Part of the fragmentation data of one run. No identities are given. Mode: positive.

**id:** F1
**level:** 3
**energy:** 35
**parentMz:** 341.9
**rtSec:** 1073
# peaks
* (318.0 999)
* (330.0 605)
* (263.8 90)
$$$$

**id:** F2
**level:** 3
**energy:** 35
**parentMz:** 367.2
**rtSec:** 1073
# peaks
* (204.9 999)
$$$$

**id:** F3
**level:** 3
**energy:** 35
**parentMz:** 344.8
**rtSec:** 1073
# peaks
* (275.2 999)
* (99.6 925)
$$$$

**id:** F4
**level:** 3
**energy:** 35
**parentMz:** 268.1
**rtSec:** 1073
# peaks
* (212.1 999)
* (252.1 61)
$$$$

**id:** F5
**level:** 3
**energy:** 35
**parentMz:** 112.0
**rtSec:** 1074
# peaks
* (92.9 999)
$$$$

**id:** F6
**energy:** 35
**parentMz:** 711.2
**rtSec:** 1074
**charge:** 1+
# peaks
* (367.1 999)
* (531.2 60)
$$$$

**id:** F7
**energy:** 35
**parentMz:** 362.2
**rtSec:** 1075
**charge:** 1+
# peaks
* (345.0 999)
* (209.5 125)
* (183.0 115)
* (343.9 106)
* (355.7 91)
* (150.0 87)
* (226.1 49)
* (253.8 45)
* (251.0 44)
* (242.4 37)
* (320.9 33)
* (213.9 33)
* (280.9 29)
* (354.2 28)
$$$$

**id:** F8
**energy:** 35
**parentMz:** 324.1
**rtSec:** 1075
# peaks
* (268.1 999)
* (111.9 177)
* (306.3 23)
$$$$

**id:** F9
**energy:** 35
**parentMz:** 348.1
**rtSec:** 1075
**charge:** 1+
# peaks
* (137.0 999)
* (136.0 833)
* (336.8 98)
* (238.7 59)
* (88.0 56)
* (303.4 55)
* (120.1 49)
* (251.2 34)
* (331.3 28)
$$$$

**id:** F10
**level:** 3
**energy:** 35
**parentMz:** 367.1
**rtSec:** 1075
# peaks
* (205.1 999)
$$$$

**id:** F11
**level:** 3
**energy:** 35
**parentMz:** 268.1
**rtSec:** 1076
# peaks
* (212.1 999)
* (252.0 80)
* (166.1 26)
* (184.0 21)
$$$$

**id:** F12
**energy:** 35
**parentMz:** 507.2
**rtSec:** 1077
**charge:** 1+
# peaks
* (367.3 999)
* (344.8 862)
* (183.0 717)
* (409.0 141)
* (377.3 134)
* (419.2 109)
* (484.4 85)
* (436.3 55)
* (325.1 54)
* (165.1 47)
* (389.3 40)
* (383.5 31)
* (285.1 30)
* (458.8 22)
$$$$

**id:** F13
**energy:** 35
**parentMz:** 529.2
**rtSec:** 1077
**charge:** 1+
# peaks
* (367.3 999)
* (347.2 218)
* (368.3 105)
* (348.4 43)
* (440.3 30)
$$$$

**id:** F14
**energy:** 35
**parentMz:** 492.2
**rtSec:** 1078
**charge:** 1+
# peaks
* (148.0 999)
* (297.6 109)
* (367.4 104)
* (183.0 99)
* (432.1 60)
* (400.8 56)
* (483.4 56)
$$$$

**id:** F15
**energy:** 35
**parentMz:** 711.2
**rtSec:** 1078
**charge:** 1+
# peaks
* (367.3 999)
* (368.2 896)
* (694.3 538)
* (618.5 361)
* (350.1 136)
* (273.3 122)
* (650.2 80)
* (508.1 46)
$$$$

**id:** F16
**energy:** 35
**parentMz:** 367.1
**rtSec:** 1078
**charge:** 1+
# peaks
* (205.0 999)
* (206.1 605)
* (350.1 135)
* (321.8 27)
$$$$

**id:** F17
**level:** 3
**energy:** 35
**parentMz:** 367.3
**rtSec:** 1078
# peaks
* (205.0 999)
* (238.7 67)
* (185.0 59)
* (206.1 23)
$$$$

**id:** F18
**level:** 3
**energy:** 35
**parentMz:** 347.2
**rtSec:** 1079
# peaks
* (329.5 999)
* (317.4 661)
* (185.0 570)
* (262.0 212)
$$$$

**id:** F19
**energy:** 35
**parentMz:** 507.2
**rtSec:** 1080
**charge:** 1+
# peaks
* (367.2 999)
* (182.9 405)
* (344.7 228)
* (498.1 175)
* (323.0 123)
* (342.9 94)
* (389.2 75)
* (403.5 69)
* (489.1 64)
* (421.3 56)
* (345.4 54)
* (435.4 52)
* (325.0 45)
* (472.3 43)
$$$$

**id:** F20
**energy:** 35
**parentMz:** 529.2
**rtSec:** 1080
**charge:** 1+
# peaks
* (367.2 999)
* (347.2 319)
* (205.0 105)
* (368.2 76)
$$$$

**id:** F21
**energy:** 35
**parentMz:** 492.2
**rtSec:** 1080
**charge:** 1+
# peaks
* (148.0 999)
* (182.9 240)
* (152.2 229)
* (478.6 224)
* (368.3 136)
* (126.6 127)
* (345.1 52)
* (403.3 50)
$$$$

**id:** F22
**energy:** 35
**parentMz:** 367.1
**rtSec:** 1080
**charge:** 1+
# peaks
* (205.1 999)
* (206.1 801)
* (248.0 122)
* (350.3 107)
* (332.5 41)
* (207.3 34)
* (348.0 23)
$$$$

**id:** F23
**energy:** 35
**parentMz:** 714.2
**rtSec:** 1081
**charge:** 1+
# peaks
* (367.2 999)
* (551.1 54)
* (267.0 52)
$$$$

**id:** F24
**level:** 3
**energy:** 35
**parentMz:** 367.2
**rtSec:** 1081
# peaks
* (205.1 999)
* (212.5 45)
$$$$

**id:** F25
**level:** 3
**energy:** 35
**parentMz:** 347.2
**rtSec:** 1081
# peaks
* (245.0 999)
* (184.9 345)
$$$$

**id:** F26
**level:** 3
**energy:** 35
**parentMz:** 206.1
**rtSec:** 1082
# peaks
* (171.2 999)
$$$$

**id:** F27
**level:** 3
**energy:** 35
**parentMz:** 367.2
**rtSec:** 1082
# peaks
* (205.1 999)
$$$$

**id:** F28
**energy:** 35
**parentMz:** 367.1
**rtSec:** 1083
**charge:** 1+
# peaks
* (205.0 999)
$$$$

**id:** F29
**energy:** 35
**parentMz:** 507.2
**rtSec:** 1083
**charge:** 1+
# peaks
* (344.7 999)
* (183.0 803)
* (489.6 248)
* (426.4 231)
* (409.1 204)
* (389.5 179)
* (367.3 148)
* (325.2 42)
$$$$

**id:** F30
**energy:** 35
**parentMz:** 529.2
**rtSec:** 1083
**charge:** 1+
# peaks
* (367.3 999)
* (347.2 266)
* (368.3 80)
* (205.3 27)
* (348.3 20)
$$$$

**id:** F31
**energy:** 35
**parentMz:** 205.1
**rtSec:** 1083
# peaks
* (176.9 999)
* (187.1 950)
* (133.8 563)
* (135.0 436)
* (168.2 351)
* (182.2 163)
$$$$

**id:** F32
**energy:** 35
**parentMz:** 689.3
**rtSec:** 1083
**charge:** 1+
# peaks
* (494.1 999)
* (423.0 943)
* (543.6 625)
$$$$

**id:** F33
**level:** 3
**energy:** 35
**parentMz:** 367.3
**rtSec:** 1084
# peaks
* (204.9 999)
* (289.0 510)
* (206.2 41)
* (247.1 36)
$$$$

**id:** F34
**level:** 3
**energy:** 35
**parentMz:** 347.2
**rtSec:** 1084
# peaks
* (185.1 999)
* (162.5 230)
$$$$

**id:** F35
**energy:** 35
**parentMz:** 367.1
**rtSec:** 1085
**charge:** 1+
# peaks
* (205.1 999)
$$$$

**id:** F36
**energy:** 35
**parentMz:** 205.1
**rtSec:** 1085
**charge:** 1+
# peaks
* (159.0 999)
* (176.7 961)
* (184.1 815)
* (187.0 712)
* (155.1 323)
$$$$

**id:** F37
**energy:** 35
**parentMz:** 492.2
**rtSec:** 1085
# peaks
* (147.9 999)
* (183.0 194)
* (482.9 147)
* (442.1 145)
* (387.2 79)
* (330.5 50)
* (367.4 48)
* (402.8 36)
* (398.0 21)
$$$$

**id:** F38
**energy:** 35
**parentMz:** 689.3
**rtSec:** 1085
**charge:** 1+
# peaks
* (527.3 999)
* (542.5 448)
* (629.4 367)
* (365.4 79)
* (405.0 73)
$$$$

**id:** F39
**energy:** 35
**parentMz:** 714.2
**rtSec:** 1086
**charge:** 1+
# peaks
* (367.2 999)
* (551.0 138)
* (677.9 106)
* (531.3 94)
* (370.1 87)
* (368.1 70)
* (392.9 68)
* (478.4 61)
* (641.7 56)
* (552.2 48)
* (369.2 41)
* (695.7 26)
$$$$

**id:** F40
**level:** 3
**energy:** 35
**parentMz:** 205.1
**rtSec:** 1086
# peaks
* (90.0 999)
$$$$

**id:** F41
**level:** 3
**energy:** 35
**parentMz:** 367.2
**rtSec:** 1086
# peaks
* (205.0 999)
* (210.3 74)
$$$$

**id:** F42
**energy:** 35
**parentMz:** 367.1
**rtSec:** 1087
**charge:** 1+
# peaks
* (205.1 999)
* (206.2 27)
$$$$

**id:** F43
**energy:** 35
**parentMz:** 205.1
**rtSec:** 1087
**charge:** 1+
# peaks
* (177.0 999)
* (179.0 172)
* (182.2 116)
* (187.0 74)
* (106.9 50)
$$$$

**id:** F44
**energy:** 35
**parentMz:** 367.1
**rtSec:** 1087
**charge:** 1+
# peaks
* (206.0 999)
* (205.1 916)
* (350.3 167)
* (321.7 106)
* (331.7 60)
* (206.9 60)
* (181.9 51)
* (221.2 36)
* (148.7 26)
$$$$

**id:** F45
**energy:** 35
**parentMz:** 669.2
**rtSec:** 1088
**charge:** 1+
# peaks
* (551.4 999)
* (525.6 388)
* (518.1 280)
* (536.9 275)
* (547.7 158)
$$$$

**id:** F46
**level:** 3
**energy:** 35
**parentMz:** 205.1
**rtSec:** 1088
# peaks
* (133.8 999)
$$$$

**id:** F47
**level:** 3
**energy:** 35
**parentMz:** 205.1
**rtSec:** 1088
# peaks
* (122.9 999)
$$$$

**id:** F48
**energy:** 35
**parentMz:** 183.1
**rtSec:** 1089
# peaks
* (164.9 999)
* (146.9 474)
* (128.9 108)
* (141.9 35)
$$$$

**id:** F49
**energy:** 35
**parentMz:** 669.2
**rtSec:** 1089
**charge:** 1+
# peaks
* (571.1 999)
* (633.4 456)
* (486.7 149)
* (550.6 146)
* (507.4 128)
* (309.7 50)
$$$$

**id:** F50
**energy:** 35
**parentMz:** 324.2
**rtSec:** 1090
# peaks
* (268.1 999)
* (212.1 23)
$$$$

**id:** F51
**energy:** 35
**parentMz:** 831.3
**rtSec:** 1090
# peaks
* (487.2 999)
* (489.3 55)
* (640.3 46)
* (367.0 37)
* (367.6 36)
* (375.5 21)
$$$$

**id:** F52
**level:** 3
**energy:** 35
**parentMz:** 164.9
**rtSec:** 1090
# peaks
* (146.9 999)
* (129.0 284)
$$$$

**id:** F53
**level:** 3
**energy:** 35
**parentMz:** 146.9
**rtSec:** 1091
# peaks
* (69.0 999)
* (129.1 233)
* (132.1 128)
* (80.6 38)
* (83.1 22)
$$$$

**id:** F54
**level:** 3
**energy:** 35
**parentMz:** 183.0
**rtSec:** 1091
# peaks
* (165.0 999)
* (128.9 375)
* (147.1 308)
* (69.7 186)
* (163.6 55)
$$$$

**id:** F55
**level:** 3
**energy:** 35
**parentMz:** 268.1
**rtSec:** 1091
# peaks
* (212.1 999)
* (252.2 51)
* (120.1 22)
$$$$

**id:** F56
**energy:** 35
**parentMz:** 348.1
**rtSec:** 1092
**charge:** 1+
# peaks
* (135.9 999)
* (118.9 47)
* (318.1 34)
* (341.9 22)
$$$$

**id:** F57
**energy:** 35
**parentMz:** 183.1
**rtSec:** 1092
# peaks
* (164.9 999)
* (146.9 515)
* (129.0 78)
* (141.9 32)
$$$$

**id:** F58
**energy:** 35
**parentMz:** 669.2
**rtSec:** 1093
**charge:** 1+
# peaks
* (651.3 999)
* (344.9 906)
* (633.3 619)
* (324.9 542)
* (507.1 387)
* (483.1 340)
* (265.3 182)
* (518.0 154)
$$$$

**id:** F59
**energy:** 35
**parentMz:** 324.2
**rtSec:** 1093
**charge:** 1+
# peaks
* (268.1 999)
* (212.0 31)
* (112.0 28)
$$$$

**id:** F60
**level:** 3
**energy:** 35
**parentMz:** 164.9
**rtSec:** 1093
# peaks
* (147.0 999)
* (128.9 240)
* (146.3 160)
* (111.0 33)
* (68.9 26)
* (87.1 23)
$$$$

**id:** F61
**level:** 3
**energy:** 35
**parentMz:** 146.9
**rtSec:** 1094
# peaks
* (68.8 999)
* (128.9 292)
* (111.1 131)
* (92.7 114)
* (101.0 37)
* (102.9 25)
$$$$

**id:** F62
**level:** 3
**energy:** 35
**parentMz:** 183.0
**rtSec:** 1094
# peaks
* (165.0 999)
$$$$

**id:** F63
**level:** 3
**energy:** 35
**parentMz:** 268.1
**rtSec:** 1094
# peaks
* (212.0 999)
* (252.1 47)
$$$$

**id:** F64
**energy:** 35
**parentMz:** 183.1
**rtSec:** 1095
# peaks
* (165.0 999)
* (146.9 475)
* (129.0 101)
* (141.9 29)
$$$$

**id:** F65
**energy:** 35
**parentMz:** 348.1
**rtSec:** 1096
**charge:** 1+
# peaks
* (136.0 999)
* (119.0 58)
* (339.9 31)
* (342.0 29)
* (326.8 28)
$$$$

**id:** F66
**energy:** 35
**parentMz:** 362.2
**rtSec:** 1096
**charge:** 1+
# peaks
* (344.7 999)
* (183.1 250)
* (346.3 124)
* (140.2 53)
* (303.0 53)
* (343.3 32)
$$$$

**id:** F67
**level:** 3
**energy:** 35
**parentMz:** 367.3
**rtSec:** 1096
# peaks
* (205.0 999)
* (212.9 887)
* (202.7 315)
* (278.2 169)
* (234.8 97)
$$$$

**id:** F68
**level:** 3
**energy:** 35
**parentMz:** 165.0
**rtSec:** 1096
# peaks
* (146.9 999)
* (128.9 269)
* (68.7 23)
$$$$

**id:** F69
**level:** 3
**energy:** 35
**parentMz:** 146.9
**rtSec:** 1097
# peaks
* (68.9 999)
* (129.0 397)
* (82.9 48)
* (110.9 35)
$$$$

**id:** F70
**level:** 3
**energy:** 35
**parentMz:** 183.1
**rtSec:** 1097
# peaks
* (165.0 999)
* (146.9 375)
* (86.8 20)
$$$$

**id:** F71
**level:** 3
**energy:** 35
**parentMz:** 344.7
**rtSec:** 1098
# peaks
* (84.5 999)
$$$$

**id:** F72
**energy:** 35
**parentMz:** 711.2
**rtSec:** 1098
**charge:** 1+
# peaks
* (367.2 999)
* (675.0 21)
$$$$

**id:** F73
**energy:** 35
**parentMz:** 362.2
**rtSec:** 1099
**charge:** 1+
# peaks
* (344.7 999)
* (281.2 151)
* (183.0 127)
* (326.9 70)
* (343.7 39)
* (345.4 35)
* (325.4 21)
* (291.0 20)
$$$$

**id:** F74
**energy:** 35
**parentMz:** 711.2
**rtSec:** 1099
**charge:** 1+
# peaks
* (368.3 999)
* (367.3 636)
* (323.5 278)
* (466.9 116)
* (543.5 85)
* (445.0 35)
$$$$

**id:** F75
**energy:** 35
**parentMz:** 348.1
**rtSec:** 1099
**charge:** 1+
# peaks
* (136.0 999)
* (336.1 56)
* (119.0 39)
* (318.5 35)
* (342.1 26)
* (201.0 22)
$$$$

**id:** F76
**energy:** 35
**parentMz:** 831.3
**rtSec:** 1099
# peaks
* (487.1 999)
* (571.4 189)
* (367.0 144)
* (371.2 56)
$$$$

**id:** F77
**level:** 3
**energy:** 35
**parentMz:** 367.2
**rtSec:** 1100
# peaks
* (205.0 999)
$$$$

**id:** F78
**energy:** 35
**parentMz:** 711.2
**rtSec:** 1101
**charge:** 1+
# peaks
* (367.2 999)
$$$$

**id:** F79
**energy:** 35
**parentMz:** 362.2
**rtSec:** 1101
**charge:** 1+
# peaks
* (344.8 999)
* (353.1 162)
* (343.6 71)
* (229.1 63)
* (281.3 60)
* (314.2 42)
* (183.0 41)
* (246.3 37)
* (282.2 27)
* (264.1 25)
$$$$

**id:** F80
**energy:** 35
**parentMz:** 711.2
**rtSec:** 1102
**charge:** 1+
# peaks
* (367.4 999)
* (368.3 718)
* (213.6 420)
* (464.0 139)
* (694.3 117)
$$$$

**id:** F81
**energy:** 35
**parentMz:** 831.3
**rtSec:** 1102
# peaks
* (494.5 999)
* (487.1 240)
* (367.1 212)
$$$$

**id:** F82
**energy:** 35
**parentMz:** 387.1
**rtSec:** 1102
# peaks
* (204.9 999)
* (369.2 562)
* (279.4 187)
* (251.3 113)
* (296.8 112)
$$$$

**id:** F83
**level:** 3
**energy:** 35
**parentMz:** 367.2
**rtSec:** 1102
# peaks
* (205.0 999)
* (193.3 74)
$$$$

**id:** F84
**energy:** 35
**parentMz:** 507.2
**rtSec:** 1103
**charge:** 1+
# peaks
* (367.3 999)
* (183.0 740)
* (345.0 604)
* (490.9 100)
* (264.1 94)
* (470.8 87)
* (325.1 84)
* (146.9 78)
* (324.0 45)
* (488.8 45)
* (346.2 40)
* (267.0 23)
$$$$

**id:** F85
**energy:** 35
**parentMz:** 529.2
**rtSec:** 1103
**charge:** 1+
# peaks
* (367.2 999)
* (347.1 301)
* (368.2 69)
* (205.1 46)
* (348.3 34)
$$$$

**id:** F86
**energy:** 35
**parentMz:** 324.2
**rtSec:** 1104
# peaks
* (268.1 999)
* (212.2 24)
* (112.0 22)
$$$$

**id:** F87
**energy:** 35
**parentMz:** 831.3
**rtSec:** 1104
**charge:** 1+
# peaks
* (487.1 999)
* (367.3 412)
* (368.3 93)
* (780.2 48)
* (400.9 35)
$$$$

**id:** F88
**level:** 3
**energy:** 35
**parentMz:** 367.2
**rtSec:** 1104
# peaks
* (205.1 999)
* (287.1 52)
$$$$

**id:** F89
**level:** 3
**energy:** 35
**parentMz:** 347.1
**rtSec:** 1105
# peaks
* (185.0 999)
* (245.0 535)
$$$$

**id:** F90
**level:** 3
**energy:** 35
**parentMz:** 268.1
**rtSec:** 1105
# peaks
* (212.1 999)
* (252.2 50)
$$$$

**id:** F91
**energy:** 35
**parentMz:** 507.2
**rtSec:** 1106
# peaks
* (367.2 999)
* (344.8 839)
* (182.9 572)
* (324.8 163)
* (389.2 159)
* (488.2 64)
* (377.1 63)
* (470.9 54)
* (356.0 51)
* (369.1 49)
* (392.1 42)
* (486.2 42)
* (396.9 40)
* (395.2 39)
$$$$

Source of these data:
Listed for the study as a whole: food metagenome, blank sample
Acquired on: LTQ-FT (Thermo Fisher Scientific)
This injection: food: Pork hum; organism: food metagenome
Data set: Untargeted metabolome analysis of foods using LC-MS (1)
